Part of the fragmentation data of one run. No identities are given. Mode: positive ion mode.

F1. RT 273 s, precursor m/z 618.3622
strong (>30%): 356.9360 481.0092 488.0157
medium (5-30%): 297.9443 315.0257 363.8223 452.9467 480.0863 481.9785 488.9756
weak (<5%): 265.0220 297.2454 317.2092 338.9278 357.8993 375.8033 394.7718 454.9612 460.0118 471.8342 561.8652 601.2053

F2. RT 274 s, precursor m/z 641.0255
strong (>30%): 488.0089 623.1139
medium (5-30%): 489.0188 622.0607 624.1035
weak (<5%): 200.8969 215.0218 361.9201 384.7132 458.0842 460.8983 486.1441 486.7147 494.9590 498.8658 526.9602 549.8968 568.0978 614.3052 620.6162 621.1417 624.2884

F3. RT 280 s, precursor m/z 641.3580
strong (>30%): 623.1212 624.1063
medium (5-30%): 485.9677 486.9017 487.9761 488.9798
weak (<5%): 187.9905 363.8861 460.0206 460.8024 461.0717 462.0875 477.0218 485.5594 486.0425 487.0397 489.8068 503.9986 504.9094 622.0615 622.4568 625.1060

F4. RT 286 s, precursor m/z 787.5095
strong (>30%): 488.0091 488.8981 650.0727 651.1338
medium (5-30%): 363.8462 460.1139 489.8930 508.9596 584.1860 625.0654 625.9959 649.6658 691.2721 707.1166 727.1157 730.2098 732.4443 742.2100 750.2128 757.0845 769.0845 771.0847

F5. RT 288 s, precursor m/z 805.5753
strong (>30%): 363.8967 427.8342 486.7091 525.0217 547.0216 561.9009 587.8972 596.2093 614.9910 623.1157 645.1483 650.1339 667.8659 674.3029 739.1469 742.7720 751.8655 761.1464 786.0547 787.3470
medium (5-30%): 723.3057 788.1192

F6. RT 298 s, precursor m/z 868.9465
strong (>30%): 398.1751 706.4142 707.4546 722.4425 723.3758
medium (5-30%): 399.1659 561.2590 708.3590 724.3970 850.4234
weak (<5%): 356.9753 380.2651 400.1889 560.2747 709.3537 866.6552

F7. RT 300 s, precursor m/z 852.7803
strong (>30%): 398.1323 706.4265 707.4192
medium (5-30%): 399.1597 708.4239
weak (<5%): 366.1047 380.1945 400.2241 560.2589 561.3448 709.4174

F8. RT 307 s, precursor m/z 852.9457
strong (>30%): 706.4193 707.4313
medium (5-30%): 398.1996 399.1606 708.4312
weak (<5%): 380.1408 381.1844 400.1870 560.2797 561.3423 709.3539 850.5825

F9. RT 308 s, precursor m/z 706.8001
strong (>30%): 398.1532 560.2842 561.2388
medium (5-30%): 399.1145 562.2123
weak (<5%): 224.0593 365.8966 367.1416 380.0584 380.2082 381.0998 382.0643 399.8345 403.0219 451.9280 455.1155 485.1783 496.2718 561.5845 626.2731 648.1154 675.2105

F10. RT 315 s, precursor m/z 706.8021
strong (>30%): 560.2750 561.3285
medium (5-30%): 353.9012 380.0670 398.1817 399.2100 404.8976 476.0218 493.9904 504.5850 538.7711 558.1162 600.0219 658.0842 688.2567 690.0809
weak (<5%): 308.9595 354.0571 397.9644 453.2404 661.9907 689.1589

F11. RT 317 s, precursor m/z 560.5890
strong (>30%): 300.9592 315.8970 354.9906 368.9903 382.1783 391.7403 449.9599 499.0535 502.0845 514.9596
medium (5-30%): 249.8643 386.2665 398.1361 400.8952 427.8925 436.0204 487.0234 508.0826 518.0485 541.8613
weak (<5%): 312.9809

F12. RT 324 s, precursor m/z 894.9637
strong (>30%): 629.9108 706.3083 707.4722 748.4507 749.3845
medium (5-30%): 380.1469 649.8343 650.9903 672.1326 695.9605 706.9595 734.4581 734.6843 751.1780 834.5124 835.4291 835.6099 843.2723 857.1508 875.0601 878.3313 878.5020

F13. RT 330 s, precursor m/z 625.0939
strong (>30%): 487.9315 488.9432
medium (5-30%): 200.9082 277.8657 332.9692 336.9595 350.7317 350.9459 351.9670 354.0858 364.0843 403.8344 459.9930 462.0778 483.1810 486.8773 490.0207 498.9907 534.2727 537.3032 562.0222 606.1511

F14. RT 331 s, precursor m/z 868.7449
strong (>30%): 402.9649 604.2405 837.4877 850.2841 851.2110 852.3298
medium (5-30%): 253.8655 329.0844 382.9906 401.9594 412.0532 473.0844 520.3975 535.0842 585.0223 594.1904 638.3086 664.8059 777.7413 797.2096 850.5433 851.3549

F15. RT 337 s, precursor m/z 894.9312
strong (>30%): 748.3936 749.4364 750.4026 875.1667
medium (5-30%): 302.8032 380.1095 398.1155 503.8352 634.8656 646.0219 673.3036 686.1741 704.7722 734.4387 748.5571 750.5154 766.1783 791.0856 803.7457 875.5317 877.2269 889.9009

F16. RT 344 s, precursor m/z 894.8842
strong (>30%): 306.0842 391.8969 488.9906 492.9911 506.1324 589.0965 696.9295 750.3065 778.3340 795.0232 819.3030 830.6474 851.8997 852.4909 862.1360 875.3663
medium (5-30%): 372.8949 412.8967 505.0220 613.0533 843.3262 863.5533

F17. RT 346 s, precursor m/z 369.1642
strong (>30%): 173.0017 178.9417
medium (5-30%): 127.8340 128.1497 128.9283 130.0402 149.1468 155.9280 174.0844 307.9561 324.9286
weak (<5%): 115.0383 131.0840 190.9278

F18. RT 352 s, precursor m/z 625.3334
strong (>30%): 462.0210
medium (5-30%): 324.9569 460.1255 462.9015 488.0076 623.1783
weak (<5%): 216.9286 292.8340 294.0530 320.8656 325.9284 334.9592 359.9907 406.8657 417.9169 452.9591 460.6678 463.1202 465.5292 511.8344 531.8658 594.3657

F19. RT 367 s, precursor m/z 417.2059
strong (>30%): 194.9520 358.9128 359.8626
medium (5-30%): 136.9144 171.9571 178.0218 218.9107 220.9888 262.8985 263.7711 264.9376 291.0531 302.8653 314.0099 331.9166 356.9306 399.8969
weak (<5%): 219.9263 332.2213 332.9591 373.0166 398.9555

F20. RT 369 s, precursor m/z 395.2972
strong (>30%): 155.9942 178.9868 199.0033 333.9863
medium (5-30%): 113.0688 153.9543 154.9622 156.9611 172.9724 180.0256 200.0114 204.2494 216.9818 218.8969 291.8385 292.8729 308.8575 332.9934 334.9731
weak (<5%): 247.9279 350.8653 351.0595

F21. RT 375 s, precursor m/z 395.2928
strong (>30%): 156.0476 178.8056 198.9537 334.0154
medium (5-30%): 137.9906 140.9768 153.8967 155.0102 155.1468 173.0215 179.0673 199.9902 216.9910 274.9593
weak (<5%): 113.0975 113.9893 115.1148 152.9860

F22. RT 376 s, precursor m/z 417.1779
strong (>30%): 194.8704 262.8749 330.9276 358.8110 359.9488 397.1157
medium (5-30%): 137.0404 287.8952 331.9903
weak (<5%): 398.8869

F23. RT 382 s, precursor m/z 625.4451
strong (>30%): 461.9497 487.9484 606.2092 608.1659
medium (5-30%): 200.9278 232.8658 308.8655 324.8031 350.9472 369.9594 413.8655 462.0508 480.8975 497.9286 546.0217 549.9279 590.2631 594.2722 598.0223 607.1091 609.1289 609.3330

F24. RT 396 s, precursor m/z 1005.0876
strong (>30%): 969.5125 986.5537 987.5093
medium (5-30%): 792.3093 861.4680 913.5491 914.4957 931.5214 933.4638 941.5224 951.4944 952.5044 958.5039 959.5592 960.5314 968.5109 970.5272 988.4766
weak (<5%): 808.4865 915.4414 934.4331 953.4995

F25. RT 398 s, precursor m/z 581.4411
strong (>30%): 521.0773 522.0460
medium (5-30%): 503.0110 563.0681
weak (<5%): 502.0190 504.0190 520.1235 523.0640 564.1300

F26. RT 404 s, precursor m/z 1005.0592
strong (>30%): 969.3696 986.5508 987.5169 988.5432
medium (5-30%): 377.9549 513.1655 513.3914 596.3295 771.9913 792.1981 843.4706 856.3036 862.3824 890.0918 951.2894 968.4877 969.5854 970.5162 976.3990 976.5798 984.3968 985.4924

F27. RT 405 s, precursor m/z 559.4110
strong (>30%): 362.9155
medium (5-30%): 178.9840 233.9634 247.9752 291.8352 319.9485 363.9799 541.0958
weak (<5%): 177.9190 202.0498 202.9554 258.9556 261.0023 276.9466 277.9146 303.8605 345.0460 345.9312 364.8878 479.2099 480.0170 542.1829

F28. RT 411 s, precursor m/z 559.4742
strong (>30%): 277.0410 362.9747
medium (5-30%): 178.0760 241.7720 243.9591 247.9912 320.2092 361.9599 363.8844 364.1434 434.8973 459.1496 479.9726 482.0217 497.8976 499.8654 516.2091 524.2903 528.1155 539.5845 541.0983 542.9194

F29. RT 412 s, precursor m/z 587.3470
strong (>30%): 308.8656 407.8694 418.9596 420.9263 421.9484 470.8969 496.4601 551.8036 568.0543 569.7924
medium (5-30%): 191.0842 193.0845 331.9283 364.0841 366.0214 433.1474 478.8351 483.9919 528.1777 553.0848 557.7107 570.0476

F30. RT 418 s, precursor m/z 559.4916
strong (>30%): 248.0218 293.1156 344.8344 362.9349 541.5564
medium (5-30%): 178.9277 217.8345 239.9904 276.9590 331.6638 332.9596 363.9593 378.8967 390.1163 464.9592 495.9910 501.9286 515.2405 530.3032 541.2583 542.1585 542.9167

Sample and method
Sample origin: Fungi
Mass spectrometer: amaZon X
Preparation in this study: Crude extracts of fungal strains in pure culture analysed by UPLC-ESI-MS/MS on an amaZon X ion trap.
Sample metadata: method: UPLC-ESI-MS/MS, amaZon X; material: crude extract of pure fungal culture; setting: root endosphere isolate
Study: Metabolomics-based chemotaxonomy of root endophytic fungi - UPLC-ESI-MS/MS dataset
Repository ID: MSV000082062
